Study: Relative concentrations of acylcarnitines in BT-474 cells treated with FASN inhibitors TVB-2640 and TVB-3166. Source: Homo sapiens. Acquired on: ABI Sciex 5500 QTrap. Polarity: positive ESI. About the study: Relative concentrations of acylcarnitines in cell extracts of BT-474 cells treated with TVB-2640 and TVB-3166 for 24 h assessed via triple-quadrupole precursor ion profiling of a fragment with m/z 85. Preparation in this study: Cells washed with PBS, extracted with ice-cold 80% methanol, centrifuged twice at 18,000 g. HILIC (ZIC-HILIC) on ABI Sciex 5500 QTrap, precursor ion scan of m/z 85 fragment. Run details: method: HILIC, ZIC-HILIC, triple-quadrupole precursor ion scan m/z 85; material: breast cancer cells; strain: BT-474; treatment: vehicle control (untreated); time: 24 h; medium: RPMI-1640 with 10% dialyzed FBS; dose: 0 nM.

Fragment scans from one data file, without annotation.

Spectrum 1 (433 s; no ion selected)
m/z 185.2,43|188.3,29|193.2,43|201.9,29|204.0,43|211.0,100|213.3,29|227.3,57|228.0,43|234.1,29|245.8,29|257.3,29|264.7,29|266.0,29|268.1,43|272.2,29|276.9,43|277.9,29|278.1,43|281.2,29|282.7,43|296.3,29|300.0,29|306.2,29|307.6,29|309.1,57|310.2,43|320.4,29|324.9,29|342.2,43|359.9,57|360.2,43|376.9,43|389.1,43|389.3,43|396.3,43.

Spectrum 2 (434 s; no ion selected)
m/z 188.9,29|189.1,57|194.0,29|194.4,29|197.5,29|208.3,100|208.7,29|208.9,29|212.8,43|213.5,29|216.1,43|217.1,43|218.4,29|222.2,43|226.4,29|232.1,43|248.3,29|252.6,29|276.2,29|278.0,29|282.3,29|297.5,29|306.9,29|321.2,29|324.9,43|325.3,57|340.0,29|348.1,29|360.6,29|378.1,29|388.0,29|389.1,71|389.4,57|390.3,86|399.2,43|419.0,43.

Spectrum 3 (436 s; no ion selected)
m/z 185.2,40|186.3,40|186.5,40|194.2,60|197.3,40|223.7,60|228.4,40|230.3,40|230.9,40|239.2,60|252.2,40|254.6,60|264.5,40|277.8,40|278.4,80|280.4,100|281.9,60|282.1,40|282.3,40|282.5,40|289.4,40|296.3,40|301.9,40|302.4,40|308.7,80|308.9,60|309.3,40|322.2,60|337.3,40|360.1,60|361.5,80|388.9,100|389.2,80|389.9,60|390.2,60|390.6,60.

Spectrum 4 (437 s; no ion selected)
m/z 185.0,40|189.2,60|190.1,40|194.4,40|195.3,40|198.4,40|204.9,40|207.9,80|212.9,40|228.1,40|230.0,40|240.9,40|245.0,40|248.2,40|249.9,40|254.9,40|256.9,60|272.6,40|278.2,80|280.4,40|281.3,40|281.9,40|282.3,40|287.0,40|289.9,40|298.9,60|300.1,40|304.0,60|308.0,40|324.8,60|360.0,100|389.2,100|390.0,100|390.2,60|419.7,60|420.3,60.

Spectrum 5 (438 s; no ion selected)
m/z 187.0,56|187.3,11|195.1,22|196.5,22|201.2,11|204.2,22|208.2,22|211.4,33|228.3,22|245.1,22|252.0,22|255.1,33|258.5,33|261.1,22|267.2,33|270.1,22|281.2,22|282.2,44|288.2,22|291.1,22|292.3,56|308.2,22|309.2,33|309.5,22|319.0,22|338.2,22|340.8,22|347.6,22|359.7,100|388.6,44|389.8,33|390.2,56|390.4,67|391.2,22|400.3,22|426.4,22.

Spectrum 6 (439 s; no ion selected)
m/z 190.3,29|192.2,71|199.9,29|200.2,29|201.9,29|202.6,29|204.3,43|212.9,29|213.4,29|216.1,29|218.5,43|224.2,29|225.0,43|226.3,29|228.4,29|231.3,29|235.2,29|241.1,43|242.9,43|246.1,43|268.4,29|269.1,29|278.0,29|282.2,57|282.5,43|291.3,43|300.1,43|305.5,43|311.0,43|359.5,43|360.1,57|360.5,43|361.5,43|363.4,57|389.3,100|390.0,43.

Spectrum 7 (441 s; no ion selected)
m/z 188.3,60|196.5,40|209.1,40|211.9,40|213.0,60|218.2,100|226.2,40|227.0,60|228.3,80|232.7,40|245.0,40|246.9,40|252.2,40|255.4,60|261.9,40|270.1,40|272.1,40|273.9,40|277.7,40|278.1,80|279.1,60|282.1,40|283.0,40|297.5,40|299.7,40|300.2,40|302.1,40|306.1,40|309.1,40|309.4,40|338.5,40|340.2,40|341.3,60|388.8,60|389.3,80|389.8,60.

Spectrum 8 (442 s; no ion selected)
m/z 189.9,50|192.3,50|194.3,50|202.1,50|202.3,100|212.9,50|213.2,75|216.2,100|223.0,50|226.3,50|241.1,50|242.8,50|243.4,50|248.2,75|258.2,75|261.0,75|262.0,50|281.8,75|282.6,50|286.4,50|294.4,50|300.2,100|308.0,50|309.4,50|324.3,50|330.1,75|335.3,50|338.2,50|340.1,100|348.6,50|360.6,50|376.1,50|389.1,75|389.4,50|390.0,50|423.4,75.

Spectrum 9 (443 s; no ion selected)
m/z 185.2,29|187.3,29|190.7,14|195.1,29|200.4,43|202.2,29|202.5,29|206.0,29|214.3,29|217.0,29|228.1,43|229.2,43|232.2,43|233.1,29|238.1,57|243.0,29|243.4,29|246.2,29|254.9,29|263.5,29|271.4,43|282.0,29|289.3,29|291.1,29|299.8,100|300.3,29|303.2,29|307.0,43|309.2,29|309.5,29|325.5,29|328.4,29|347.1,29|360.0,71|390.0,57|390.3,57.

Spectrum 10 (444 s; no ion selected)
m/z 191.1,50|192.0,50|195.0,50|196.2,50|197.1,50|200.3,75|204.3,50|216.2,50|225.8,100|229.0,50|234.4,75|240.2,50|242.8,75|243.1,75|248.5,50|261.4,50|262.9,50|268.4,50|270.2,50|278.0,50|281.1,50|304.4,50|306.9,75|308.6,50|308.9,50|309.1,50|310.3,50|311.4,50|325.4,75|326.4,50|328.4,50|331.4,50|340.1,50|375.1,75|388.9,75|390.2,75.

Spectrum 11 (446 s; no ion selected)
m/z 186.3,50|196.6,33|200.9,50|202.0,33|204.5,33|205.2,50|208.3,33|211.1,33|212.3,33|212.8,83|213.2,50|214.9,50|215.3,50|217.1,33|219.3,33|231.9,33|233.9,50|242.6,33|243.0,50|243.4,33|245.6,50|247.1,33|261.0,50|261.3,33|273.0,50|277.7,100|289.2,50|290.7,67|308.3,67|324.0,67|338.3,50|340.4,50|340.8,67|375.1,50|390.3,67|419.7,50.

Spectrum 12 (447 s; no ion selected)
m/z 192.8,33|194.3,33|197.2,33|198.3,50|200.4,33|201.5,33|204.0,33|212.8,100|215.9,33|217.1,33|228.4,50|228.8,33|229.1,50|231.1,33|234.4,33|235.5,33|242.4,50|243.1,33|252.1,33|252.3,33|260.9,33|261.1,33|269.3,33|276.8,50|283.1,50|289.2,33|294.3,33|300.0,33|300.8,50|305.0,33|308.3,33|309.0,100|316.9,33|339.5,33|390.0,50|390.2,33.
